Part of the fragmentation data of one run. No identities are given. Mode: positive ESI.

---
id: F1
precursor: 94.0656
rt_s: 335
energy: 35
m_z: [94.066,80.035,71.030,62.025]
intensity: [338,261,999,49]

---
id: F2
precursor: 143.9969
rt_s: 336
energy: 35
m_z: [137.998,120.024,119.988,97.008,84.960,67.076,63.884]
intensity: [47,999,80,73,139,35,30]

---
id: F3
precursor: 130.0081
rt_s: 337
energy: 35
m_z: [130.008,125.003,120.024,102.014,97.008,88.953,78.998,55.935]
intensity: [65,30,339,23,999,51,139,21]

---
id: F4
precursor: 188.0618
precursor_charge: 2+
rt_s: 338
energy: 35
m_z: [273.022,268.017,255.011,250.006,231.995,220.506,213.985,181.951,174.051,165.046,163.940,146.962,146.019,137.015,128.951,105.935,57.071,55.935]
intensity: [190,54,300,999,795,153,69,127,162,161,168,59,104,114,94,69,686,74]

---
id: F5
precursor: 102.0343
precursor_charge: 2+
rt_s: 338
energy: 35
m_z: [99.532,97.029,97.008,90.526,88.024,79.018,78.998,76.516,70.013,67.511,60.987,60.958,59.061,58.505,56.966,55.055]
intensity: [33,67,108,71,780,999,46,152,142,298,39,78,47,98,996,20]

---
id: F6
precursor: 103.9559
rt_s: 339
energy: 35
m_z: [97.008,90.020,86.060,81.015,78.998,72.010,62.930,61.040,60.958,60.045,58.962,58.066]
intensity: [236,90,45,117,49,37,999,36,132,42,35,475]

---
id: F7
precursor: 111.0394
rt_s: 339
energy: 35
m_z: [106.015,105.004,100.025,97.010,96.010,88.005,87.005,79.018,77.999]
intensity: [25,24,25,210,185,193,999,29,58]

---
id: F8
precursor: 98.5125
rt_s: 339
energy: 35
m_z: [87.005,56.966]
intensity: [47,999]

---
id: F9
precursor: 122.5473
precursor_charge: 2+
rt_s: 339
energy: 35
m_z: [220.738,196.050,180.954,167.589,160.169,147.164,144.068,118.035,100.025,94.066,86.957,82.412,82.386,82.014,74.005,64.136,59.217,50.343]
intensity: [274,51,44,51,43,38,51,504,999,102,41,40,38,237,47,41,38,43]

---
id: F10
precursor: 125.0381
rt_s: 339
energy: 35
m_z: [120.033,119.036,102.022,101.025,100.025,97.065,97.011,84.012,83.015]
intensity: [395,199,999,578,113,91,83,179,80]

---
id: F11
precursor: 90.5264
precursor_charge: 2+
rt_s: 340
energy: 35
m_z: [131.975,113.964,98.512,96.010,90.526,88.024,87.005,79.019,76.516,74.976,72.938,72.081,70.013,67.511,58.505,56.966]
intensity: [89,127,30,23,24,175,181,280,235,25,33,39,34,367,89,999]

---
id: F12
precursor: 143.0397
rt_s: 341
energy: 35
m_z: [143.040,137.998,131.974,120.024,119.988,118.968,113.964,102.013,97.008,95.050,90.948,72.938,56.943]
intensity: [50,41,160,999,48,110,337,58,83,25,70,114,59]

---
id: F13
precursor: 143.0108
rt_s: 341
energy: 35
m_z: [137.998,131.974,120.024,119.988,118.968,113.964,102.014,101.950,97.008,95.050,90.948,72.938,56.943]
intensity: [39,195,999,32,130,443,56,28,63,25,65,117,67]

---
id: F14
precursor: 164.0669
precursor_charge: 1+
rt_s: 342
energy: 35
m_z: [164.071,141.051,140.972,139.987,139.981,123.041,122.019,118.035,116.966,105.034,100.025,82.014,80.921]
intensity: [27,46,23,24,59,81,37,498,26,74,999,168,22]

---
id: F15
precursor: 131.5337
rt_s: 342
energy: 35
m_z: [125.961,122.020,120.024,108.914,107.951,106.928,99.004,97.008,90.904,90.901,89.940,72.938,71.930]
intensity: [442,999,44,32,378,36,420,265,302,42,268,89,85]

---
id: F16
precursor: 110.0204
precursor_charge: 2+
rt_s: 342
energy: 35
m_z: [219.381,131.974,113.964,111.969,98.513,96.010,87.005,86.506,86.007,77.999,67.055]
intensity: [74,122,221,20,87,193,999,29,67,47,29]

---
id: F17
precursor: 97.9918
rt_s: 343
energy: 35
m_z: [56.966]
intensity: [999]

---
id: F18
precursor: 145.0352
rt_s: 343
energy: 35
m_z: [122.019,121.966,103.956,62.930]
intensity: [151,999,61,67]

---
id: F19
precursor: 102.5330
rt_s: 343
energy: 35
m_z: [97.029,97.008,88.024,79.019,78.998,70.013,60.958,56.966]
intensity: [45,135,697,900,43,138,65,999]

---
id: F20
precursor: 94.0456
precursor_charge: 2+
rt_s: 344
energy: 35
m_z: [100.025,82.538,80.035,71.030,62.024]
intensity: [39,92,269,999,45]

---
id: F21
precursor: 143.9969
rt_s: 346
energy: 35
m_z: [137.998,120.024,97.008,88.076,86.893,84.960,78.998]
intensity: [57,999,70,29,31,194,59]

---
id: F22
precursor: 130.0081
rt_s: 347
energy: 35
m_z: [130.008,125.003,120.024,102.014,97.008,88.953,78.998,55.935]
intensity: [61,27,350,31,999,61,149,22]

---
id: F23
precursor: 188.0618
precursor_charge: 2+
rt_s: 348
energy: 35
m_z: [273.022,255.011,250.006,231.995,219.318,219.305,213.985,181.951,174.051,165.046,163.940,146.020,137.015,128.951,123.946,105.935,57.071,55.935]
intensity: [185,277,918,999,131,65,79,146,198,172,175,110,122,96,83,91,746,113]

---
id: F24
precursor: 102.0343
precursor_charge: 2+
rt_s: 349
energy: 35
m_z: [120.024,99.531,97.029,97.008,90.526,88.024,85.521,79.018,78.998,76.516,74.061,70.013,67.511,60.987,60.958,59.061,58.505,56.966]
intensity: [31,37,67,99,47,700,45,961,74,207,22,104,278,28,65,45,120,999]

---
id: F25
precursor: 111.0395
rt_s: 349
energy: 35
m_z: [106.015,97.010,96.010,88.024,88.005,87.005,78.000]
intensity: [20,193,226,31,180,999,62]

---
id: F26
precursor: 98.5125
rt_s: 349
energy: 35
m_z: [87.005,56.966]
intensity: [45,999]

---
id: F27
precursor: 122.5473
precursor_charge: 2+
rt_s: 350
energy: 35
m_z: [241.700,220.736,213.880,209.948,187.047,171.070,161.197,129.980,118.035,107.651,106.093,100.025,94.065,93.544,82.014,63.996,52.057,50.696]
intensity: [42,321,51,41,47,46,47,50,442,51,45,999,124,45,212,42,42,40]

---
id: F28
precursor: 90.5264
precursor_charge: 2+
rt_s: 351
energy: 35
m_z: [131.974,113.964,107.815,96.010,92.547,88.024,87.005,79.600,79.019,76.516,72.081,70.013,67.511,58.505,56.966,52.883,51.126,51.082]
intensity: [60,133,22,31,24,184,220,30,267,156,62,28,304,67,999,23,24,21]

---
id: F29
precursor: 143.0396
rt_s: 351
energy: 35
m_z: [143.040,137.998,131.974,120.024,119.988,118.968,113.964,102.013,97.008,90.948,72.938,56.943]
intensity: [47,40,171,999,41,128,322,42,70,73,110,40]

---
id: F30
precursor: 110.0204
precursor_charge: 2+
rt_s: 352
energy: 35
m_z: [219.390,219.376,131.974,113.964,98.512,96.010,87.005,86.506,86.007,81.071,77.999,67.055]
intensity: [42,35,133,229,108,186,999,25,72,23,62,28]

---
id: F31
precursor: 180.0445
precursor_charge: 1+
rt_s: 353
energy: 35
m_z: [156.975,155.975,155.934,146.020,144.982,142.967,140.951,137.964,137.014,128.951,120.053,116.002,114.948,102.948,97.992,96.938,57.071,56.966]
intensity: [47,393,50,86,50,46,55,63,67,69,59,245,59,53,647,49,101,999]

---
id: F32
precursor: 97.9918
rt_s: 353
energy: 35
m_z: [56.966]
intensity: [999]

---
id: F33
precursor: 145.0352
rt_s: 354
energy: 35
m_z: [122.019,121.966,103.956,62.930]
intensity: [169,999,55,69]

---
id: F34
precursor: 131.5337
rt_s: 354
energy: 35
m_z: [125.961,122.019,121.027,120.024,107.951,104.002,99.004,97.008,96.036,90.904,89.940,78.998,72.938,71.930]
intensity: [282,999,39,42,293,36,469,242,29,302,191,43,50,118]

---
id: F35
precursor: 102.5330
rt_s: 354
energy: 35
m_z: [97.029,97.008,88.024,79.018,78.998,70.013,60.958,56.966]
intensity: [43,102,780,943,43,119,57,999]

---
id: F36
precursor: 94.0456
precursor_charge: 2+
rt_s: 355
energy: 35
m_z: [100.025,82.538,80.035,71.030,62.025]
intensity: [41,90,285,999,49]

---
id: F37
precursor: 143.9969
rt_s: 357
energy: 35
m_z: [137.998,120.024,119.988,119.967,97.008,84.960,53.035]
intensity: [44,999,63,36,84,155,28]

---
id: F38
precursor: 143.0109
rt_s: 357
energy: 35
m_z: [137.998,131.974,120.024,119.988,118.967,113.964,102.013,101.950,97.008,96.053,90.948,78.998,72.938,60.958,56.943]
intensity: [51,144,999,41,113,447,72,29,69,22,43,29,108,20,48]

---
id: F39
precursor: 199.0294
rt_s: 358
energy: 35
m_z: [176.014,174.985,158.003,151.979,151.961,148.019,144.966,141.000,133.968,126.956,125.003,115.958,106.992,100.076,97.008,95.050,74.932,74.097]
intensity: [154,64,207,308,47,25,49,70,573,60,588,533,138,43,38,33,999,205]

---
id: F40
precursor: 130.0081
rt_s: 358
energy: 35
m_z: [130.008,125.003,120.024,102.014,97.008,88.953,78.998,55.935]
intensity: [59,32,359,27,999,54,116,22]

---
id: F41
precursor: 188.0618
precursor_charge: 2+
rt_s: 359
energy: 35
m_z: [273.022,255.011,250.006,231.995,219.321,213.985,181.951,174.051,165.046,163.940,162.543,146.020,137.015,128.951,123.946,105.935,57.071,55.935]
intensity: [221,310,975,999,217,91,176,264,250,185,72,122,180,114,65,108,776,89]

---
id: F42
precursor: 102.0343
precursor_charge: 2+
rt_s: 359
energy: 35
m_z: [120.024,99.532,97.029,97.008,90.527,88.024,79.019,78.998,76.516,70.013,67.511,60.987,60.959,59.061,58.505,56.966,55.055]
intensity: [25,37,60,82,52,679,999,39,140,123,278,24,48,31,57,922,35]

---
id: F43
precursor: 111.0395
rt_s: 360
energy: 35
m_z: [105.004,100.025,97.010,96.010,88.024,88.005,87.005,79.018,77.999]
intensity: [22,20,189,218,26,186,999,33,59]

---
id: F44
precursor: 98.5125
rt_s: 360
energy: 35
m_z: [87.005,56.966]
intensity: [33,999]

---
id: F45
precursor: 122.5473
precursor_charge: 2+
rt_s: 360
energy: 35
m_z: [245.401,219.524,213.375,206.272,160.118,157.928,127.992,118.035,116.354,105.165,100.025,94.066,92.217,82.014,79.453,77.006,63.335,59.548]
intensity: [48,390,52,73,50,55,46,370,47,48,999,84,48,312,58,57,49,46]

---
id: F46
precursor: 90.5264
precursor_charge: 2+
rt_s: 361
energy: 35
m_z: [181.477,178.979,162.536,152.371,132.922,131.974,113.964,98.513,88.024,87.005,79.019,76.516,72.082,70.013,67.511,63.986,58.505,56.966]
intensity: [27,27,28,27,28,58,115,33,208,155,273,207,43,40,368,27,64,999]

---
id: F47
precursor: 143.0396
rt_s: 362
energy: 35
m_z: [143.040,137.998,131.974,120.024,119.988,118.967,113.964,102.013,97.969,97.008,95.050,90.948,78.998,72.938,60.958,56.943]
intensity: [45,36,180,999,53,99,351,38,22,84,25,70,29,94,27,48]

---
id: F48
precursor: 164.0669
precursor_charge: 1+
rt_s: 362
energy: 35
m_z: [145.065,141.051,139.981,123.040,122.020,121.958,118.035,105.034,100.025,82.014]
intensity: [25,32,73,90,41,25,486,35,999,218]

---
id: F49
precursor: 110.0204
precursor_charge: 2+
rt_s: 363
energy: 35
m_z: [219.387,131.974,113.964,98.512,96.010,89.507,87.005,86.506,86.007,77.999,67.055]
intensity: [64,129,234,93,200,22,999,28,68,83,23]

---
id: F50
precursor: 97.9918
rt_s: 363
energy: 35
m_z: [56.966]
intensity: [999]

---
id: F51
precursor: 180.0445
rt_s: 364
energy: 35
m_z: [156.974,155.975,146.020,141.959,140.951,137.964,137.015,134.090,133.084,132.959,132.078,128.951,116.002,102.949,97.992,96.938,57.071,56.966]
intensity: [73,385,39,58,46,51,49,79,210,41,61,71,181,72,612,61,106,999]

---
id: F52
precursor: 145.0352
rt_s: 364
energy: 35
m_z: [122.019,121.966,103.956,62.930]
intensity: [167,999,58,67]

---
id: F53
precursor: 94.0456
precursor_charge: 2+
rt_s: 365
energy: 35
m_z: [100.025,82.538,80.035,71.030,62.025]
intensity: [34,101,306,999,30]

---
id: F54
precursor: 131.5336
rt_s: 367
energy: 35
m_z: [125.961,122.019,108.914,107.951,99.004,97.008,90.904,89.940,84.014,80.993,72.938,71.930,65.003,50.909]
intensity: [236,999,33,237,400,185,201,182,28,40,64,100,30,24]

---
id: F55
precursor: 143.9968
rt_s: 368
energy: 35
m_z: [137.998,120.024,119.988,102.014,97.008,88.076,84.960,78.998]
intensity: [44,999,62,79,84,46,193,47]

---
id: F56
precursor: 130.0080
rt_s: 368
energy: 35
m_z: [130.008,125.003,120.024,97.008,88.953,78.998]
intensity: [75,21,345,999,51,137]

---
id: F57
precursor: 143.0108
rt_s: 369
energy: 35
m_z: [137.998,131.974,120.024,119.988,119.960,118.968,118.963,113.964,102.013,97.008,90.948,78.998,72.938,60.958,56.943]
intensity: [50,129,999,42,21,132,23,382,43,75,76,26,97,28,44]

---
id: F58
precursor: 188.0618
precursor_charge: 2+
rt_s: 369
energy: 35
m_z: [273.022,255.011,250.005,231.995,221.501,213.984,181.951,174.051,165.045,163.940,162.543,146.020,137.015,134.512,128.951,123.946,105.935,57.071]
intensity: [175,365,990,999,162,93,102,149,209,121,133,177,127,65,79,72,99,871]

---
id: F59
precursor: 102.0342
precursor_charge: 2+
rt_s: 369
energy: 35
m_z: [160.591,120.024,99.532,97.029,97.008,90.526,88.024,79.018,78.998,76.516,70.013,67.511,60.987,60.958,59.061,58.505,56.966]
intensity: [22,27,37,43,89,59,742,959,80,168,162,279,28,74,30,75,999]

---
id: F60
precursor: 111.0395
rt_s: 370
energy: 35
m_z: [97.010,96.010,88.024,88.005,87.005,77.999]
intensity: [168,186,27,172,999,45]

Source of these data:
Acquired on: Thermo Q Exactive HF hybrid Orbitrap
Run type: pooled QC
Sample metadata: material: Phytoplankton
Study: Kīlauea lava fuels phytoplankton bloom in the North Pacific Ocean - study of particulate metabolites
